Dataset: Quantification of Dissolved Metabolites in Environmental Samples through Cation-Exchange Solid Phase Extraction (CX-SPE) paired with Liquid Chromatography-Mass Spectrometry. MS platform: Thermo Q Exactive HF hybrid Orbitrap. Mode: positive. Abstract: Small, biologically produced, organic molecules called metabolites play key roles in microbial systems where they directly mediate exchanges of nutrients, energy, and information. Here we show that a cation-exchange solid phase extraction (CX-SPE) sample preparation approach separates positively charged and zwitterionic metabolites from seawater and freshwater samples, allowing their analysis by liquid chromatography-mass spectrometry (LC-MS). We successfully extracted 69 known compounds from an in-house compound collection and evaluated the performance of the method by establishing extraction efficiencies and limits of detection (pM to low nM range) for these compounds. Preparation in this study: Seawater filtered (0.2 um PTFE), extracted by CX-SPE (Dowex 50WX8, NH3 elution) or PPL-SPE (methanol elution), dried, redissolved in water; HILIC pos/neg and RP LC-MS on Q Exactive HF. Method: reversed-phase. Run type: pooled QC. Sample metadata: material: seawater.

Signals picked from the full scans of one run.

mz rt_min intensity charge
252.900 0.69 1.7e6 -
606.787 0.69 1.6e6 -
592.810 0.69 1.5e6 -
436.832 0.69 1.5e6 -
351.854 0.69 1.2e6 -
648.772 0.69 1.1e6 1
563.795 0.69 1.1e6 1
430.887 0.69 1.1e6 -
164.921 0.69 7.4e5 -
266.877 0.69 6.6e5 -
438.829 0.69 5.8e5 -
168.025 0.69 5.4e5 1
523.807 0.69 5.3e5 -
277.098 0.69 4.7e5 -
353.852 0.69 4.4e5 -
107.967 0.69 3.1e7 -
277.922 0.69 2.8e7 -
362.899 0.69 2.8e7 -
447.877 0.69 1.6e7 -
192.944 0.69 1.6e7 -
157.170 0.69 1.4e7 1
532.855 0.69 1.0e7 -
189.160 0.69 8.2e6 1
617.832 0.69 6.2e6 -
378.873 0.69 5.4e6 -
293.896 0.69 5.0e6 -
702.810 0.69 4.3e6 -
463.851 0.69 3.9e6 -
123.941 0.69 3.2e6 -
548.829 0.69 3.2e6 -
377.146 0.69 3.0e6 -
787.788 0.69 2.6e6 -
156.077 0.69 2.4e6 1
130.050 0.69 2.1e6 -
675.791 0.69 2.0e6 -
208.918 0.69 2.0e6 -
157.074 0.69 1.8e6 -
175.119 0.69 1.7e6 -
718.784 0.69 1.7e6 -
872.765 0.69 1.5e6 -
521.810 0.69 1.5e6 -
760.769 0.69 1.5e6 -
241.129 0.69 1.3e6 -
231.116 0.69 1.3e6 1
803.761 0.69 1.1e6 -
845.746 0.69 1.0e6 -
148.993 0.69 7.0e5 -
366.916 0.69 7.0e5 -
691.765 0.69 6.8e5 -
110.072 0.69 6.7e5 -
776.742 0.69 6.5e5 -
364.904 0.69 6.5e5 -
677.788 0.69 6.4e5 -
202.069 0.69 5.9e5 -
279.926 0.69 5.2e5 -
111.069 0.69 5.0e5 -
340.905 0.69 4.8e5 -
140.143 0.69 4.6e5 -
449.882 0.69 4.5e5 -
608.784 0.69 4.4e5 -
104.071 0.70 7.5e6 1
122.081 0.70 6.3e6 1
144.982 0.70 5.6e6 1
159.076 0.70 3.9e6 1
132.066 0.70 2.4e6 -
147.076 0.70 2.4e6 -
633.806 0.70 2.0e6 -
166.053 0.70 1.6e6 -
176.103 0.70 1.2e6 -
462.123 0.70 1.1e6 -
120.066 0.70 1.1e6 1
148.060 0.70 1.0e6 -
169.072 0.70 9.0e5 -
441.860 0.70 8.7e5 -
356.883 0.70 8.0e5 -
547.101 0.70 8.0e5 -
258.110 0.70 6.3e5 -
888.739 0.70 6.2e5 -
162.076 0.70 5.3e5 -
526.838 0.70 5.3e5 -
451.894 0.70 5.2e5 -
397.909 0.70 5.1e5 -
198.124 0.70 5.0e5 -
365.105 0.70 4.9e5 -
312.932 0.70 4.4e5 -
121.032 0.70 9.7e6 1
106.087 0.70 3.4e6 -
116.071 0.70 3.3e6 1
123.115 0.70 2.0e6 1
277.089 0.70 5.6e5 -
271.905 0.70 5.0e5 -
93.022 0.71 2.5e7 1
160.097 0.71 2.0e7 1
150.113 0.71 2.0e6 -
118.086 0.71 2.8e7 1
135.047 0.71 2.1e7 1
124.100 0.71 1.8e7 -
132.077 0.71 6.7e6 1
372.190 0.71 1.7e6 -
236.149 0.71 1.6e6 1
104.107 0.72 2.4e7 1
132.102 0.72 1.9e7 1
120.024 0.72 3.8e6 -
148.114 0.72 9.0e5 -
126.983 0.72 7.2e5 -
162.112 0.72 2.9e7 1
136.022 0.73 4.5e5 -
269.125 0.73 4.4e5 -
214.090 0.73 7.6e7 1
143.082 0.73 2.7e7 1
158.027 0.73 4.4e6 -
141.001 0.73 2.8e6 1
212.074 0.73 2.1e6 -
179.074 0.73 9.3e5 1
174.993 0.73 7.2e5 -
252.108 0.73 6.8e5 1
193.155 0.73 4.7e5 -
215.090 0.73 4.4e5 -
112.051 0.74 4.2e6 1
117.049 0.74 1.6e6 -
151.144 0.74 1.0e6 -
256.080 0.74 9.2e5 -
128.980 0.74 4.9e5 -
126.137 0.75 1.3e6 -
114.092 0.75 5.4e5 -
184.003 0.75 3.3e6 -
102.092 0.75 2.4e6 1
225.030 0.75 9.4e5 -
148.097 0.75 8.1e5 -
130.086 0.75 8.1e5 -
182.015 0.77 3.2e6 1
290.135 0.77 2.3e6 1
180.008 0.77 2.2e6 -
118.032 0.77 5.0e5 -
202.014 0.77 4.7e5 -
181.011 0.77 1.1e8 1
146.118 0.77 1.7e7 1
179.005 0.77 9.2e6 -
160.987 0.77 1.7e6 -
207.985 0.77 8.3e5 -
138.974 0.77 4.6e5 -
143.040 0.78 2.1e7 1
120.024 0.78 2.0e7 1
158.003 0.78 1.8e7 1
130.008 0.78 1.1e7 1
127.073 0.78 9.7e6 1
148.019 0.78 6.1e6 1
102.013 0.78 5.0e6 1
176.014 0.78 3.8e6 1
171.035 0.78 2.3e6 -
199.030 0.78 2.0e6 1
198.001 0.78 1.2e6 -
298.097 0.78 1.0e6 1
267.139 0.78 9.9e5 1
118.123 0.78 7.5e5 -
315.095 0.78 7.2e5 1
231.971 0.78 7.2e5 -
123.041 0.78 7.2e5 -
172.019 0.78 6.9e5 -
167.013 0.78 3.1e6 -
102.034 0.78 2.4e6 -
244.093 0.78 1.5e6 1
154.990 0.78 1.4e6 1
193.029 0.78 5.5e5 -
150.058 0.78 4.5e5 -
126.066 0.79 8.0e6 1
138.055 0.79 2.3e6 1
122.020 0.79 1.2e6 -
97.008 0.79 6.9e5 -
112.062 0.79 4.9e5 -
124.039 0.80 1.1e6 -
140.082 0.80 5.6e5 -
97.040 0.80 6.8e5 -
375.038 0.81 4.5e5 -
353.056 0.81 1.2e7 1
124.040 0.81 1.3e6 -
110.020 0.81 1.3e6 -
188.062 0.81 8.0e5 -
237.032 0.81 5.9e5 -
97.008 0.81 4.9e5 -
96.045 0.82 1.1e6 -
348.070 0.82 5.9e5 1
141.047 0.82 4.4e5 -
182.015 0.82 5.0e5 -
158.961 0.83 8.1e5 -
139.018 0.84 8.4e5 -
144.102 0.85 1.8e6 1
116.107 0.86 4.7e5 -
129.052 0.87 4.4e5 -
142.080 0.87 2.1e7 1
189.123 0.87 2.2e6 1
141.074 0.88 6.8e7 1
163.056 0.88 9.9e5 -
97.008 0.88 4.9e5 -
146.118 0.89 1.2e7 1
167.093 0.89 3.8e6 1
231.116 0.89 9.5e5 -
159.969 0.89 5.7e5 -
219.047 0.89 4.4e5 -
116.071 0.90 1.5e7 1
153.074 0.90 1.4e7 1
171.084 0.90 1.3e7 1
95.050 0.90 5.3e6 1
230.048 0.90 2.1e6 -
214.029 0.90 1.6e6 1
191.013 0.90 1.4e6 1
163.018 0.90 1.4e6 -
120.056 0.90 1.4e6 -
201.066 0.90 1.2e6 2
172.088 0.90 1.1e6 -
133.099 0.90 1.1e6 1
154.077 0.90 1.0e6 -
177.007 0.90 8.6e5 -
100.516 0.90 7.9e5 -
131.018 0.90 6.9e5 -
145.008 0.90 6.5e5 -
98.061 0.90 5.8e5 -
141.959 0.90 5.7e5 -
195.027 0.90 5.4e5 -
204.123 0.90 3.2e7 1
132.102 0.90 6.7e6 1
193.089 0.90 4.1e6 1
182.013 0.90 2.8e6 1
158.997 0.90 2.3e6 1
247.039 0.90 2.2e6 1
243.018 0.90 2.1e6 1
307.083 0.90 1.9e6 2
137.027 0.90 1.1e6 -
232.040 0.90 9.6e5 1
140.986 0.90 9.3e5 -
166.086 0.90 8.8e5 -
265.050 0.90 8.7e5 1
131.070 0.90 7.6e5 -
165.014 0.90 7.3e5 -
112.024 0.90 7.2e5 -
109.521 0.90 7.0e5 -
200.023 0.90 6.5e5 -
229.029 0.90 5.0e5 1
186.034 0.90 4.8e5 -
288.066 0.90 4.8e5 -
270.055 0.90 4.8e5 -
121.029 0.90 4.6e5 -
96.045 0.91 4.9e7 1
124.040 0.91 2.2e7 1
139.050 0.91 1.1e7 1
130.050 0.91 1.5e6 -
245.033 0.91 8.4e5 -
102.128 0.91 6.8e5 -
158.154 0.91 5.7e5 -
117.041 0.91 1.1e7 1
224.128 0.91 4.3e6 1
276.108 0.91 1.5e6 1
294.118 0.91 1.4e6 -
383.022 0.91 7.3e5 -
263.038 0.91 6.1e5 -
136.062 0.92 2.9e7 1
202.017 0.92 9.2e6 1
116.035 0.92 7.9e6 -
202.180 0.92 3.4e6 1
346.055 0.92 1.1e6 2
220.064 0.92 9.1e5 -
322.017 0.92 7.6e5 -
147.055 0.92 6.1e5 -
94.066 0.92 1.8e6 1
222.113 0.92 1.2e6 1
108.081 0.92 7.1e5 -
174.113 0.92 6.0e5 -
140.034 0.92 4.6e5 -
155.054 0.93 4.6e6 1
113.035 0.93 8.7e5 -
198.008 0.93 6.0e5 -
114.055 0.93 5.6e5 -
262.129 0.93 1.3e7 1
152.057 0.93 5.1e6 1
173.079 0.93 4.6e6 1
151.097 0.93 4.3e6 1
196.155 0.93 2.6e6 1
168.123 0.93 1.2e6 -
132.066 0.93 4.6e5 -
130.086 0.94 8.3e5 -
123.056 0.96 4.5e6 1
330.060 0.96 1.8e6 1
385.129 0.97 1.2e6 1
182.985 0.97 1.1e6 -
102.971 0.97 6.0e5 -
158.118 0.97 5.7e5 -
120.024 0.97 5.8e6 -
193.068 0.97 3.8e6 2
170.065 0.97 1.6e6 2
123.044 0.98 9.5e5 1
100.040 0.98 7.2e5 -
182.081 0.98 3.3e6 1
136.076 0.98 9.0e5 1
165.055 0.98 6.6e5 1
176.554 0.99 1.1e6 -
136.051 0.99 7.1e5 -
125.986 0.99 4.9e6 1
143.997 0.99 2.8e6 -
113.964 0.99 2.6e6 -
98.513 0.99 1.1e6 -
110.060 1.00 8.0e5 1
143.040 1.00 4.3e6 -
131.974 1.00 7.6e5 -
120.056 1.01 1.9e6 1
218.139 1.01 1.5e7 1
121.040 1.02 2.5e6 1
100.113 1.02 2.0e6 1
139.050 1.02 1.7e6 1
364.028 1.04 1.5e6 1
273.089 1.04 4.2e6 1
323.001 1.04 2.4e6 1
313.991 1.04 1.0e6 1
341.012 1.04 9.5e5 1
269.088 1.04 8.5e5 1
332.002 1.04 5.5e5 1
338.974 1.04 5.2e5 1
150.077 1.05 2.2e7 1
268.104 1.05 1.2e7 1
136.062 1.05 1.7e6 -
346.055 1.06 1.0e6 1
195.123 1.07 1.0e7 1
217.105 1.07 5.8e6 1
240.181 1.07 4.7e6 1
212.149 1.07 7.5e5 1
146.555 1.08 1.2e6 -
256.054 1.08 5.9e5 1
131.075 1.08 2.7e7 1
137.046 1.08 1.8e7 1
135.047 1.08 1.3e6 -
314.092 1.08 7.6e5 1
232.081 1.08 5.5e5 2
123.539 1.08 4.5e5 -
231.084 1.08 4.5e5 -
182.104 1.08 4.4e5 -
127.050 1.09 6.6e5 1
199.181 1.09 5.5e5 1
157.084 1.09 5.1e5 -
152.057 1.10 1.5e6 1
284.099 1.11 2.6e6 1
128.131 1.11 1.0e6 1
151.042 1.11 6.9e5 -
210.059 1.11 6.4e5 -
146.081 1.11 4.6e5 -
174.137 1.11 2.2e6 1
112.040 1.13 5.1e5 -
166.086 1.13 5.7e6 1
120.081 1.13 3.9e6 1
206.139 1.14 3.4e6 1
96.045 1.15 2.5e6 1
314.092 1.17 5.2e5 -
252.109 1.18 6.3e6 1
136.062 1.18 2.4e6 1
101.060 1.21 4.8e5 -
135.102 1.22 2.1e6 1
157.084 1.22 9.2e5 1
130.008 1.24 2.1e6 -
194.118 1.29 4.9e6 1
137.046 1.30 1.1e6 1
143.107 1.30 7.5e5 1
166.123 1.32 1.4e7 1
239.149 1.32 4.1e6 1
121.065 1.32 2.1e6 1
256.176 1.32 1.5e6 1
284.207 1.32 2.4e6 1
261.131 1.32 1.8e6 1
100.076 1.33 4.1e6 1
101.060 1.34 5.9e5 1
115.076 1.36 5.7e5 1
184.133 1.36 9.2e5 1
232.154 1.37 2.5e7 1
127.050 1.37 1.1e6 1
321.022 1.37 1.1e6 1
362.048 1.37 6.5e5 1
126.092 1.38 1.3e6 1
239.176 1.42 5.0e6 1
117.103 1.44 5.6e5 1
136.051 1.45 4.9e5 1
130.159 1.49 1.5e6 1
171.099 1.57 6.2e5 1
245.186 1.60 9.7e5 1
114.092 1.63 1.3e7 1
300.202 1.64 2.3e6 1
283.175 1.64 1.2e6 1
328.233 1.64 1.1e6 1
305.157 1.64 1.0e6 1
115.076 1.68 4.7e5 -
264.069 1.68 3.1e6 1
302.196 1.68 5.3e5 1
102.092 1.70 1.3e6 1
215.125 1.76 4.6e5 1
295.129 1.77 3.4e6 1
130.159 1.80 1.6e6 1
188.071 1.92 1.6e6 1
205.097 1.93 1.7e6 1
140.107 1.94 3.3e6 1
151.092 2.03 2.7e6 1
169.102 2.04 3.2e6 1
149.023 2.04 8.3e5 1
191.084 2.04 6.1e5 1
150.085 2.05 7.4e5 -
